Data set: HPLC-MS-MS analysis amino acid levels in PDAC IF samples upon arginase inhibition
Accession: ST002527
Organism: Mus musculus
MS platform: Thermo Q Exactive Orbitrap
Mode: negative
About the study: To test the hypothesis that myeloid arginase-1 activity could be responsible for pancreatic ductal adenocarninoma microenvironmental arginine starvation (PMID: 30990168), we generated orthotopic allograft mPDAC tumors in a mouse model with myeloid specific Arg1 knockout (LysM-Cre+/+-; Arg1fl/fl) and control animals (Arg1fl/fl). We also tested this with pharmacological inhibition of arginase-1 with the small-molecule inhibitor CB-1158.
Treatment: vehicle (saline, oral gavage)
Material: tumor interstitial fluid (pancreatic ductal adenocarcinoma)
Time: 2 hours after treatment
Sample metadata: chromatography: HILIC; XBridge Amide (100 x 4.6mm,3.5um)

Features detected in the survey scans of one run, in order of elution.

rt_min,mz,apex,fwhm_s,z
6.42,203.093,1.5e5,10,-
6.42,257.078,1.5e5,9,-
6.42,160.941,1.4e5,12,-
6.42,134.061,1.3e5,7,-
6.42,260.974,1.1e5,9,-
6.42,220.954,5.3e4,7,-
6.42,295.031,5.0e4,16,-
6.42,119.046,5.0e4,9,-
6.42,115.077,4.4e4,6,-
6.42,115.060,3.8e4,88,-
6.42,126.020,3.6e4,12,-
6.44,197.007,2.3e5,9,-
6.44,212.981,9.8e4,9,-
6.44,162.939,6.1e4,12,-
6.44,84.009,6.0e4,25,-
6.44,182.997,5.7e4,9,-
6.44,92.975,4.7e4,7,-
6.44,208.876,3.8e4,19,-
6.46,144.967,2.4e5,12,-
6.46,160.041,1.9e5,9,-
6.46,208.975,1.3e5,17,-
6.46,370.079,1.2e5,10,-
6.46,143.003,1.1e5,20,-
6.46,264.035,9.5e4,12,-
6.46,146.965,7.6e4,13,-
6.46,261.011,7.1e4,7,-
6.46,173.016,6.5e4,17,-
6.46,142.952,4.8e4,17,-
6.49,123.902,4.4e5,33,-
6.49,124.988,3.6e5,17,-
6.49,125.900,1.7e5,29,-
6.49,244.998,1.2e5,12,-
6.49,117.075,9.6e4,197,-
6.49,188.093,8.8e4,12,-
6.49,282.046,8.5e4,9,-
6.49,177.023,7.9e4,13,-
6.49,257.176,7.6e4,14,-
6.49,229.003,6.5e4,25,-
6.49,156.030,5.6e4,32,-
6.49,167.035,5.0e4,7,-
6.49,210.973,4.1e4,29,-
6.49,154.015,3.6e4,35,-
6.49,140.983,3.3e4,9,-
6.49,112.004,3.2e4,16,-
6.49,417.026,3.2e4,17,-
6.49,211.098,2.3e4,13,-
6.51,236.005,6.2e5,29,1
6.51,169.012,3.1e5,13,-
6.51,184.986,2.4e5,14,-
6.51,200.020,2.0e5,16,-
6.51,365.037,1.9e5,13,-
6.51,307.067,9.5e4,9,-
6.51,383.048,9.3e4,10,-
6.51,172.025,8.7e4,20,-
6.51,291.036,7.5e4,10,-
6.51,288.036,6.6e4,10,-
6.51,227.124,5.8e4,7,-
6.51,127.004,5.2e4,36,-
6.51,309.047,5.0e4,9,-
6.51,184.010,4.6e4,27,-
6.51,171.874,4.4e4,29,-
6.51,118.041,3.2e4,17,-
6.51,127.051,2.2e4,16,-
6.54,254.015,6.6e5,23,-
6.54,190.054,4.7e5,10,-
6.54,347.026,4.2e5,12,1
6.54,83.014,2.1e5,19,-
6.54,158.912,1.9e5,82,-
6.54,167.878,1.6e5,32,-
6.54,114.936,1.4e5,29,-
6.54,364.053,1.2e5,13,-
6.54,156.998,1.1e5,19,-
6.54,196.986,1.1e5,12,-
6.54,235.997,1.0e5,12,-
6.54,235.974,9.6e4,22,-
6.54,253.031,9.3e4,19,-
6.54,364.071,9.1e4,9,-
6.54,116.935,8.4e4,20,-
6.54,127.897,7.2e4,35,-
6.54,158.119,6.9e4,6,-
6.54,270.986,6.7e4,13,-
6.54,325.078,6.1e4,10,-
6.54,255.160,6.0e4,12,-
6.54,413.058,5.1e4,10,-
6.54,250.057,4.8e4,16,-
6.54,172.924,3.8e4,20,-
6.54,118.015,3.5e4,16,-
6.54,127.077,2.7e4,10,-
6.54,257.042,2.7e4,10,-
6.54,75.022,2.3e4,28,-
6.56,102.020,2.7e5,19,-
6.56,137.025,1.7e5,14,-
6.56,251.041,7.3e4,16,-
6.56,382.082,6.5e4,9,-
6.56,130.015,5.8e4,26,-
6.56,226.903,5.5e4,13,-
6.56,355.067,4.9e4,10,-
6.56,208.903,4.9e4,23,-
6.56,237.994,4.0e4,12,-
6.56,208.951,2.3e4,12,-
6.59,181.051,2.3e5,12,-
6.59,204.101,2.0e5,7,-
6.59,210.990,1.5e5,33,-
6.59,169.878,1.2e5,32,-
6.59,366.050,1.1e5,12,-
6.59,208.062,9.1e4,9,-
6.59,395.047,6.5e4,10,-
6.59,174.993,4.7e4,40,-
6.59,305.013,4.1e4,13,-
6.59,255.012,4.0e4,12,-
6.59,373.078,3.5e4,9,-
6.59,382.063,3.4e4,7,-
6.59,370.058,2.9e4,9,-
6.59,173.046,2.8e4,7,-
6.59,162.077,2.3e4,13,-
6.61,151.061,4.3e5,10,-
6.61,263.041,3.8e5,14,-
6.61,299.007,2.0e5,20,-
6.61,281.051,1.9e5,17,-
6.61,177.041,1.7e5,25,-
6.61,221.030,1.7e5,13,-
6.61,122.086,1.6e5,62,-
6.61,348.040,1.6e5,13,-
6.61,262.057,1.3e5,12,-
6.61,234.976,1.1e5,58,-
6.61,175.025,8.9e4,20,-
6.61,220.996,8.3e4,53,-
6.61,94.981,7.5e4,42,-
6.61,113.036,6.7e4,20,-
6.61,396.984,6.3e4,30,-
6.61,374.993,5.8e4,20,-
6.61,352.047,5.5e4,10,-
6.61,412.958,4.9e4,17,-
6.61,202.988,4.5e4,46,-
6.61,287.002,4.4e4,12,-
6.61,207.088,4.3e4,9,-
6.61,191.073,4.0e4,6,-
6.61,148.062,3.9e4,13,-
6.61,94.030,3.7e4,59,-
6.61,209.069,3.7e4,16,-
6.61,143.992,3.1e4,17,-
6.61,199.059,2.7e4,9,-
6.64,267.109,3.4e5,9,1
6.64,245.030,3.2e5,12,1
6.64,314.980,2.3e5,19,-
6.64,238.994,1.5e5,19,-
6.64,201.113,1.5e5,9,-
6.64,176.039,1.3e5,12,-
6.64,254.968,1.0e5,35,-
6.64,141.011,1.0e5,10,-
6.64,202.026,8.3e4,23,-
6.64,147.066,8.2e4,23,-
6.64,280.068,5.5e4,13,-
6.64,141.062,4.5e4,52,-
6.64,320.997,4.2e4,14,-
6.64,157.044,3.2e4,17,-
6.64,121.014,2.2e4,9,-
6.64,71.036,2.1e4,9,-
6.66,157.994,4.5e5,58,1
6.66,238.049,1.4e5,9,-
6.66,118.030,1.2e5,64,-
6.66,141.023,1.2e5,23,-
6.66,151.040,9.1e4,13,-
6.66,329.063,8.2e4,9,-
6.66,326.111,7.4e4,13,-
6.66,202.072,6.4e4,10,-
6.66,245.013,5.1e4,10,-
6.66,283.029,4.4e4,16,-
6.66,359.031,4.2e4,7,-
6.66,156.938,2.9e4,19,-
6.66,141.026,2.5e4,7,-
6.66,312.927,2.4e4,13,-
6.68,302.066,6.9e4,10,-
6.68,92.048,5.1e4,87,-
6.68,148.044,4.8e4,41,-
6.68,140.972,4.1e4,23,-
6.68,171.043,2.9e4,6,-
6.68,180.038,2.8e4,16,-
6.68,208.906,2.5e4,13,-
6.68,157.006,2.5e4,19,-
6.71,138.056,4.4e5,10,-
6.71,146.028,2.1e5,10,-
6.71,311.052,1.5e5,10,-
6.71,195.087,1.3e5,14,-
6.71,182.046,9.4e4,10,-
6.71,320.045,7.2e4,7,-
6.71,152.072,6.0e4,9,-
6.71,341.040,4.5e4,6,-
6.71,138.988,3.9e4,13,-
6.71,150.035,3.6e4,7,-
6.71,170.083,3.6e4,16,-
6.71,110.036,3.3e4,12,-
6.71,156.005,3.3e4,87,-
6.71,149.046,2.5e4,13,-
6.73,303.084,3.9e5,7,1
6.73,127.001,2.4e5,17,-
6.73,223.020,2.4e5,14,-
6.73,306.058,2.0e5,7,-
6.73,178.018,1.6e5,11,-
6.73,217.034,1.2e5,6,-
